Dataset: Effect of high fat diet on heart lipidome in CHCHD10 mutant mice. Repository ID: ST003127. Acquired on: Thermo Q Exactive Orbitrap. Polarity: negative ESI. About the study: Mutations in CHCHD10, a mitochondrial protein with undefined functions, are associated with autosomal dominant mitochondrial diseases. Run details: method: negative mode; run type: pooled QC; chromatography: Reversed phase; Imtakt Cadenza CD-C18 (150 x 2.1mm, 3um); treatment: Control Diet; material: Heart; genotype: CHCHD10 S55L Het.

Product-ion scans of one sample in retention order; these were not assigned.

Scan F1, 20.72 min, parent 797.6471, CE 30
strong (>30%): 78.959 168.043 283.264 284.267 333.280 334.283 797.637
medium (5-30%): 281.249 305.249 306.252

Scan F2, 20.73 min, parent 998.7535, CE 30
strong (>30%): 186.077
medium (5-30%): 124.077 168.066 797.656
weak (<5%): 142.088 168.147 425.301 761.388

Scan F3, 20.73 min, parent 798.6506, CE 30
strong (>30%): 78.959 168.043 333.283
medium (5-30%): 126.895 283.260 284.269 334.284 335.284 544.786 648.755

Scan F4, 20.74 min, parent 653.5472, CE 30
strong (>30%): 61.988

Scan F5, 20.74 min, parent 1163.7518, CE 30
strong (>30%): 152.996 255.233
medium (5-30%): 78.959 111.114 279.234 281.248 299.087 345.155 385.698 458.717

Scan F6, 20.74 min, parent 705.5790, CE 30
strong (>30%): 61.988 68.996 112.986
weak (<5%): 113.989 256.236 334.905 460.819 580.060 652.961

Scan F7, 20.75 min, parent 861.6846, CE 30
strong (>30%): 281.249 282.252 283.264 309.280 310.283 801.622
medium (5-30%): 78.959 284.268 311.295 312.299

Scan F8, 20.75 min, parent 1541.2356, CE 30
strong (>30%): 281.248
medium (5-30%): 75.808 91.806 282.252 309.280 586.284 602.485 647.187 729.558 1355.024

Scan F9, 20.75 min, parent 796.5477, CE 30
strong (>30%): 281.248 283.264 333.280
medium (5-30%): 140.012 196.040 305.248 309.280 311.296 728.558

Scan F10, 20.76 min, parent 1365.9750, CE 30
strong (>30%): 51.894 159.884 214.157 302.013 302.085 308.956 503.723 739.793 811.723 1190.950

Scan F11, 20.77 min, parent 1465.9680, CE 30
strong (>30%): 71.886 117.075 152.176 205.233 337.314 494.741 514.405 652.232 858.084 1199.171

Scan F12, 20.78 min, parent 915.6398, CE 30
strong (>30%): 102.957 281.249
medium (5-30%): 114.025 114.987 149.167 181.828 293.949 728.552

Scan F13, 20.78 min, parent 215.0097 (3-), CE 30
strong (>30%): 215.010
medium (5-30%): 111.009
weak (<5%): 91.808 109.029 143.035 154.947 182.860 187.025 197.119 326.164

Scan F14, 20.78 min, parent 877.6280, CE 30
strong (>30%): 61.988
medium (5-30%): 482.375 548.427
weak (<5%): 66.881

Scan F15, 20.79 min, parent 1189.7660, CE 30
strong (>30%): 152.996 279.233 281.248
medium (5-30%): 78.959 435.251
weak (<5%): 96.969 171.006 415.225 697.480

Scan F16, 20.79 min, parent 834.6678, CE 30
strong (>30%): 283.264
medium (5-30%): 78.959 168.043 255.233 311.296 774.602

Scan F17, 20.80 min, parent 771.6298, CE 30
strong (>30%): 78.959 168.043 771.639
medium (5-30%): 156.176 279.232 280.236 283.264 307.265 498.348 683.874

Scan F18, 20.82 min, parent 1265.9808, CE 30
strong (>30%): 76.070 135.827 151.179 177.108 258.260 421.903 1040.095 1154.880 1219.395

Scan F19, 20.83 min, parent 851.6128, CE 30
strong (>30%): 61.988
medium (5-30%): 78.959 88.952 168.043 253.896 281.249

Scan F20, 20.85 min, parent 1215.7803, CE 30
strong (>30%): 152.996 279.233
medium (5-30%): 281.247 419.488 505.216 509.372 566.196 665.871 1005.823 1154.209

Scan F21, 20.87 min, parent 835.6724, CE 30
strong (>30%): 283.264 284.268 775.622
medium (5-30%): 78.959 168.043 170.048 255.234 312.298 774.639
weak (<5%): 311.296

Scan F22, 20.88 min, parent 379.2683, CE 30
strong (>30%): 64.001 72.962 265.232 290.922 311.168 330.767 337.835

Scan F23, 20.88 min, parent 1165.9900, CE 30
strong (>30%): 152.996 189.979 193.048
medium (5-30%): 146.938 148.891 153.117 206.823 312.890

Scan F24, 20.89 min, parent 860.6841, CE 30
strong (>30%): 281.248 311.295
medium (5-30%): 78.959 168.043 283.264 309.280 800.621

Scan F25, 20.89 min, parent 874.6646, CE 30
strong (>30%): 61.988
medium (5-30%): 78.959 168.043 797.646

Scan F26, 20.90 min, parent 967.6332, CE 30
strong (>30%): 112.986
medium (5-30%): 150.833 158.928 244.849 265.778 439.812 451.143 886.140
weak (<5%): 183.088 209.043

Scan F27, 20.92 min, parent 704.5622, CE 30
strong (>30%): 255.233
medium (5-30%): 68.996 112.985 283.265 704.563
weak (<5%): 466.331

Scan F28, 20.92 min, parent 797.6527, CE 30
strong (>30%): 78.959 168.043 797.643
medium (5-30%): 85.919 140.011 253.789 305.249 306.253

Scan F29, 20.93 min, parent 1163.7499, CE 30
strong (>30%): 152.996 255.232
medium (5-30%): 78.959 98.100 162.045 279.234 281.248 350.301 374.968 412.905

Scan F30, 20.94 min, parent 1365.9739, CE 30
strong (>30%): 57.975 70.881 324.727 439.531 661.315 707.290

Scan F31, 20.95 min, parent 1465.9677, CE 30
strong (>30%): 56.936 71.879 99.123 311.365 341.297 581.195 725.172 801.797 875.532

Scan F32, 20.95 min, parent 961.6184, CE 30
strong (>30%): 146.961 174.956
medium (5-30%): 105.091 163.797 476.418 519.754 538.820

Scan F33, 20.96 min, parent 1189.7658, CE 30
strong (>30%): 152.996 279.233 281.249
medium (5-30%): 78.959 283.264 435.250
weak (<5%): 171.007 415.223 433.232 699.489

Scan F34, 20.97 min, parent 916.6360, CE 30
strong (>30%): 61.988 129.976
medium (5-30%): 70.888 78.959 154.086 168.043 190.906 320.936 398.169 772.636

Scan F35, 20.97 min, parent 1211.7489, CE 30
strong (>30%): 152.996 279.234
medium (5-30%): 79.091 122.839 281.248 427.471 438.170 451.916 591.586 1120.012

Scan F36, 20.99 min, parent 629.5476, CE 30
strong (>30%): 61.988

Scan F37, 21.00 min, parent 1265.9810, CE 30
strong (>30%): 58.071 85.971 114.859 114.868 339.017 356.367 660.296 927.147

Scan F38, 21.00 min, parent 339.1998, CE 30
strong (>30%): 339.200
medium (5-30%): 183.012
weak (<5%): 91.805 91.810 254.851

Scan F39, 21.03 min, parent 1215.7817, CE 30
strong (>30%): 152.996
medium (5-30%): 78.959 208.888 279.233 281.249 305.250 570.109 597.119
weak (<5%): 56.932 279.203

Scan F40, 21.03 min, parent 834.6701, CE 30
strong (>30%): 78.959 168.043 283.264 774.648
medium (5-30%): 169.046 281.249 282.252 284.268 773.645
weak (<5%): 170.048

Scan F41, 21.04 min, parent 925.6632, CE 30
strong (>30%): 112.986
medium (5-30%): 797.649
weak (<5%): 78.959 168.197

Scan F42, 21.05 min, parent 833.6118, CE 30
strong (>30%): 78.959 168.043 281.249 772.641 773.647
medium (5-30%): 169.047 282.252 283.264 284.268
weak (<5%): 170.048

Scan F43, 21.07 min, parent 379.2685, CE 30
strong (>30%): 311.168
medium (5-30%): 135.835 183.011 279.954 333.263

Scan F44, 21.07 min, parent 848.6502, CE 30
strong (>30%): 61.988 78.959 168.043 303.233 365.342 798.661
medium (5-30%): 771.640
weak (<5%): 213.190 297.281 671.579

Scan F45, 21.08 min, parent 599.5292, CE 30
strong (>30%): 61.988
medium (5-30%): 83.087 94.914 359.138 437.198 466.749

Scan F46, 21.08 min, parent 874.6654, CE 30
strong (>30%): 61.988
medium (5-30%): 78.959 168.043 281.248 325.312 797.648
weak (<5%): 302.680 329.248 534.331 602.810

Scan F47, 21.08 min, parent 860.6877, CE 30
strong (>30%): 78.959 168.043 281.248 309.280 311.295 800.668
medium (5-30%): 61.988 169.046 283.264 799.659

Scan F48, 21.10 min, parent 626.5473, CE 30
strong (>30%): 61.988

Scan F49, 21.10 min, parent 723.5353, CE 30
strong (>30%): 115.921 158.975
weak (<5%): 100.933

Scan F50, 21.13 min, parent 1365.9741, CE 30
strong (>30%): 111.008 512.722 562.313 611.584 798.238 1042.374

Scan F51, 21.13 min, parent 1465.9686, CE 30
strong (>30%): 62.911 63.053 67.997 506.220 720.951 790.153 921.937 1116.365

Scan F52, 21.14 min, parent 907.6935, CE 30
strong (>30%): 55.903 61.988 70.943 318.971

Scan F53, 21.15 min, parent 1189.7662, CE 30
strong (>30%): 152.996
medium (5-30%): 78.959 279.233 281.248 283.265 433.235
weak (<5%): 96.969

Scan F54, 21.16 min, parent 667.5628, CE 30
strong (>30%): 61.988

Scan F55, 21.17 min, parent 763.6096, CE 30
strong (>30%): 125.097 281.249
medium (5-30%): 100.943 187.098 255.232 261.133 294.115 465.920 496.801 499.368

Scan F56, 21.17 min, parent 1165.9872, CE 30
strong (>30%): 86.004 136.108 213.115 1057.734

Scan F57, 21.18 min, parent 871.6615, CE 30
strong (>30%): 61.988 78.959 168.043 811.668

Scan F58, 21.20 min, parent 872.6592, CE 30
strong (>30%): 61.988 78.959 168.043 812.673
weak (<5%): 548.502 811.668

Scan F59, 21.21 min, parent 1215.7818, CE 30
strong (>30%): 152.996
medium (5-30%): 78.959 127.829 143.179 279.233 283.264 382.940 433.136 590.979 807.400

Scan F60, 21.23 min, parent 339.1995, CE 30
strong (>30%): 339.200
medium (5-30%): 183.013
weak (<5%): 54.016 61.988 98.008 178.022 208.027 321.296
